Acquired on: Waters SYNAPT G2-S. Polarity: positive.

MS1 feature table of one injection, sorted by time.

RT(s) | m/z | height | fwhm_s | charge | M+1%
41 | 116.969 | 1.9e2 | 10 | - | -
41 | 191.912 | 1.3e2 | 9 | - | -
41 | 195.998 | 1.1e2 | 10 | - | -
41 | 103.949 | 1.0e2 | 18 | - | -
41 | 112.963 | 1.0e2 | 9 | - | -
42 | 219.055 | 1.3e2 | 18 | - | -
43 | 130.961 | 2.3e2 | 8 | - | -
43 | 184.881 | 2.3e2 | 10 | - | -
44 | 142.954 | 2.0e2 | 6 | - | -
44 | 302.081 | 1.1e2 | 11 | - | -
44 | 213.888 | 9.3e1 | 4 | - | -
44 | 204.114 | 1.7e2 | 9 | - | -
44 | 93.967 | 1.6e2 | 6 | - | -
44 | 97.954 | 1.2e2 | 13 | - | -
45 | 95.967 | 3.2e2 | 3 | - | -
45 | 140.963 | 1.6e2 | 15 | - | -
46 | 209.925 | 3.9e2 | 28 | - | -
46 | 183.110 | 2.3e2 | 5 | - | -
47 | 223.904 | 1.5e2 | 7 | - | -
47 | 284.240 | 1.1e2 | 5 | - | -
47 | 307.864 | 1.1e2 | 12 | - | -
48 | 179.913 | 2.0e2 | 8 | - | -
48 | 199.179 | 1.6e2 | 9 | - | -
48 | 86.011 | 1.3e2 | 7 | - | -
48 | 149.017 | 2.9e2 | 3 | - | -
48 | 268.909 | 2.6e2 | 3 | - | -
48 | 138.984 | 2.2e2 | 10 | - | -
48 | 312.326 | 1.7e2 | 9 | - | -
48 | 161.090 | 1.6e2 | 7 | - | -
48 | 185.887 | 1.1e2 | 7 | - | -
49 | 207.981 | 1.9e2 | 10 | - | -
49 | 154.976 | 1.8e2 | 8 | - | -
49 | 312.331 | 1.6e2 | 5 | - | -
49 | 177.123 | 1.0e2 | 19 | - | -
49 | 122.054 | 9.4e1 | 15 | - | -
50 | 94.959 | 2.6e2 | 9 | - | -
50 | 86.946 | 2.1e2 | 5 | - | -
50 | 236.935 | 9.8e1 | 13 | - | -
51 | 268.912 | 3.4e2 | 7 | - | -
51 | 151.917 | 2.3e2 | 8 | - | -
51 | 197.125 | 1.8e2 | 12 | - | -
51 | 170.092 | 1.4e2 | 26 | - | -
51 | 222.956 | 1.1e2 | 8 | - | -
51 | 135.075 | 1.0e2 | 5 | - | -
51 | 222.126 | 9.8e1 | 15 | - | -
53 | 111.962 | 2.7e2 | 12 | - | -
53 | 214.139 | 2.4e2 | 9 | - | -
53 | 328.882 | 1.3e2 | 12 | - | -
53 | 152.975 | 1.1e2 | 9 | - | -
53 | 182.186 | 8.6e1 | 11 | - | -
54 | 114.964 | 2.9e2 | 11 | - | -
54 | 279.865 | 2.7e2 | 8 | - | -
54 | 156.958 | 1.5e2 | 11 | - | -
54 | 199.147 | 1.4e2 | 7 | - | -
54 | 181.104 | 8.5e1 | 12 | - | -
55 | 136.925 | 2.2e2 | 8 | - | -
55 | 154.979 | 1.4e2 | 8 | - | -
55 | 115.001 | 8.5e1 | 17 | - | -
56 | 190.928 | 2.4e2 | 7 | - | -
56 | 184.989 | 2.3e2 | 13 | - | -
56 | 177.944 | 1.4e2 | 7 | - | -
56 | 157.997 | 1.2e2 | 21 | - | -
56 | 218.866 | 1.0e2 | 7 | - | -
56 | 168.950 | 1.0e2 | 15 | - | -
57 | 193.927 | 2.2e2 | 9 | - | -
57 | 174.143 | 1.9e2 | 5 | - | -
57 | 187.124 | 1.4e2 | 15 | - | -
57 | 150.910 | 1.3e2 | 15 | - | -
57 | 317.052 | 1.3e2 | 12 | - | -
57 | 272.880 | 1.2e2 | 13 | - | -
57 | 207.984 | 1.1e2 | 8 | - | -
57 | 93.006 | 9.1e1 | 11 | - | -
58 | 214.916 | 2.8e2 | 12 | - | -
58 | 116.971 | 1.8e2 | 11 | - | -
58 | 145.029 | 1.5e2 | 15 | - | -
58 | 140.997 | 1.3e2 | 7 | - | -
58 | 86.011 | 1.3e2 | 5 | - | -
58 | 190.935 | 2.2e2 | 10 | - | -
58 | 136.916 | 2.0e2 | 9 | - | -
58 | 262.859 | 1.5e2 | 23 | - | -
58 | 296.906 | 1.2e2 | 8 | - | -
58 | 163.035 | 1.2e2 | 11 | - | -
58 | 97.953 | 9.2e1 | 10 | - | -
59 | 154.977 | 1.3e2 | 10 | - | -
60 | 183.111 | 2.7e2 | 5 | - | -
60 | 192.143 | 2.0e2 | 7 | - | -
60 | 192.948 | 1.9e2 | 7 | - | -
60 | 261.908 | 1.3e2 | 5 | - | -
61 | 126.981 | 1.7e2 | 7 | - | -
61 | 190.931 | 1.6e2 | 10 | - | -
61 | 141.930 | 1.6e2 | 20 | - | -
61 | 213.886 | 1.6e2 | 12 | - | -
61 | 192.938 | 3.0e2 | 17 | - | -
61 | 112.961 | 2.0e2 | 5 | - | -
61 | 116.969 | 1.7e2 | 8 | - | -
61 | 284.237 | 1.3e2 | 7 | - | -
61 | 140.955 | 1.0e2 | 6 | - | -
61 | 127.951 | 1.0e2 | 11 | - | -
62 | 134.936 | 3.1e2 | 7 | - | -
62 | 131.924 | 2.1e2 | 20 | - | -
62 | 94.959 | 2.1e2 | 14 | - | -
62 | 118.080 | 1.6e2 | 13 | - | -
62 | 131.077 | 1.6e2 | 13 | - | -
62 | 280.873 | 1.4e2 | 7 | - | -
62 | 166.953 | 1.3e2 | 24 | - | -
62 | 124.966 | 1.1e2 | 9 | - | -
62 | 209.978 | 1.0e2 | 8 | - | -
63 | 110.003 | 2.8e2 | 6 | - | -
63 | 191.915 | 2.7e2 | 10 | - | -
63 | 241.883 | 2.1e2 | 18 | - | -
63 | 100.926 | 2.0e2 | 7 | - | -
63 | 384.273 | 1.6e2 | 11 | - | -
63 | 149.948 | 1.5e2 | 5 | - | -
63 | 218.925 | 1.1e2 | 7 | - | -
63 | 70.935 | 1.1e2 | 6 | - | -
63 | 66.012 | 9.1e1 | 9 | - | -
63 | 103.949 | 8.9e1 | 15 | - | -
66 | 194.114 | 3.0e2 | 10 | - | -
66 | 95.967 | 2.9e2 | 11 | - | -
66 | 177.125 | 1.8e2 | 7 | - | -
66 | 112.965 | 1.5e2 | 17 | - | -
66 | 92.959 | 1.0e2 | 10 | - | -
67 | 161.091 | 2.4e2 | 5 | - | -
67 | 258.885 | 2.3e2 | 19 | - | -
67 | 193.914 | 1.2e2 | 11 | - | -
67 | 246.861 | 2.6e2 | 11 | - | -
67 | 270.919 | 1.0e2 | 5 | - | -
67 | 154.987 | 9.1e1 | 9 | - | -
68 | 307.864 | 2.1e2 | 12 | - | -
68 | 201.886 | 1.3e2 | 2 | - | -
68 | 105.957 | 1.3e2 | 7 | - | -
68 | 110.065 | 9.6e1 | 6 | - | -
68 | 174.144 | 1.8e2 | 3 | - | -
69 | 350.900 | 1.3e2 | 4 | - | -
69 | 391.267 | 3.8e2 | 3 | - | -
69 | 440.878 | 3.1e2 | 2 | - | -
69 | 492.896 | 2.8e2 | 2 | - | -
69 | 229.140 | 2.6e2 | 2 | - | -
69 | 240.883 | 2.6e2 | 3 | - | -
69 | 225.911 | 1.3e2 | 6 | - | -
69 | 424.906 | 4.6e2 | 2 | - | -
69 | 566.906 | 4.0e2 | 2 | - | -
69 | 242.924 | 3.6e2 | 2 | - | -
69 | 702.897 | 3.3e2 | 2 | - | -
69 | 634.899 | 3.0e2 | 2 | - | -
69 | 222.124 | 2.6e2 | 3 | - | -
69 | 628.882 | 2.2e2 | 2 | - | -
69 | 356.912 | 2.1e2 | 3 | - | -
69 | 308.874 | 2.0e2 | 3 | - | -
69 | 140.064 | 1.9e2 | 5 | - | -
69 | 644.857 | 1.7e2 | 2 | - | -
69 | 284.240 | 1.7e2 | 4 | - | -
69 | 172.130 | 1.4e2 | 8 | - | -
69 | 164.915 | 1.1e2 | 3 | - | -
69 | 217.103 | 1.1e2 | 4 | - | -
69 | 508.872 | 1.0e2 | 3 | - | -
70 | 498.915 | 3.5e2 | 2 | - | -
70 | 770.884 | 3.3e2 | 2 | - | -
70 | 360.891 | 1.3e2 | 2 | - | -
71 | 302.080 | 2.7e2 | 3 | - | -
71 | 236.908 | 2.2e2 | 3 | - | -
71 | 366.871 | 1.3e2 | 3 | - | -
71 | 356.919 | 9.6e1 | 3 | - | -
71 | 413.268 | 1.5e2 | 3 | - | -
71 | 172.090 | 1.5e2 | 3 | - | -
71 | 236.904 | 1.4e2 | 7 | - | -
71 | 413.277 | 2.9e2 | 9 | - | -
71 | 201.884 | 1.1e2 | 1 | - | -
71 | 230.889 | 3.1e2 | 3 | - | -
71 | 141.978 | 2.7e2 | 2 | - | -
71 | 229.139 | 2.6e2 | 2 | - | -
71 | 429.246 | 2.1e2 | 2 | - | -
71 | 222.126 | 2.1e2 | 2 | - | -
71 | 145.028 | 9.5e1 | 8 | - | -
72 | 247.166 | 2.0e2 | 3 | - | -
72 | 116.023 | 1.4e2 | 2 | - | -
72 | 138.960 | 9.9e1 | 7 | - | -
72 | 268.910 | 3.1e2 | 7 | - | -
72 | 164.124 | 2.4e2 | 3 | - | -
72 | 130.961 | 1.2e2 | 8 | - | -
72 | 138.983 | 1.2e2 | 8 | - | -
73 | 181.105 | 1.6e2 | 4 | - | -
73 | 142.956 | 1.5e2 | 2 | - | -
73 | 70.935 | 1.4e2 | 2 | - | -
73 | 209.924 | 2.5e2 | 6 | - | -
73 | 82.007 | 1.1e2 | 8 | - | -
73 | 284.295 | 9.1e1 | 3 | - | -
73 | 214.914 | 2.7e2 | 4 | - | -
74 | 127.973 | 2.5e2 | 9 | - | -
75 | 140.962 | 3.0e2 | 9 | - | -
75 | 281.103 | 1.7e2 | 4 | - | -
75 | 309.939 | 1.6e2 | 7 | - | -
75 | 193.927 | 1.5e2 | 18 | - | -
75 | 140.062 | 1.3e2 | 4 | - | -
75 | 156.957 | 1.2e2 | 9 | - | -
75 | 86.947 | 1.1e2 | 9 | - | -
75 | 134.937 | 2.8e2 | 7 | - | -
75 | 150.908 | 2.2e2 | 7 | - | -
75 | 96.965 | 1.1e2 | 10 | - | -
78 | 125.980 | 2.3e2 | 8 | - | -
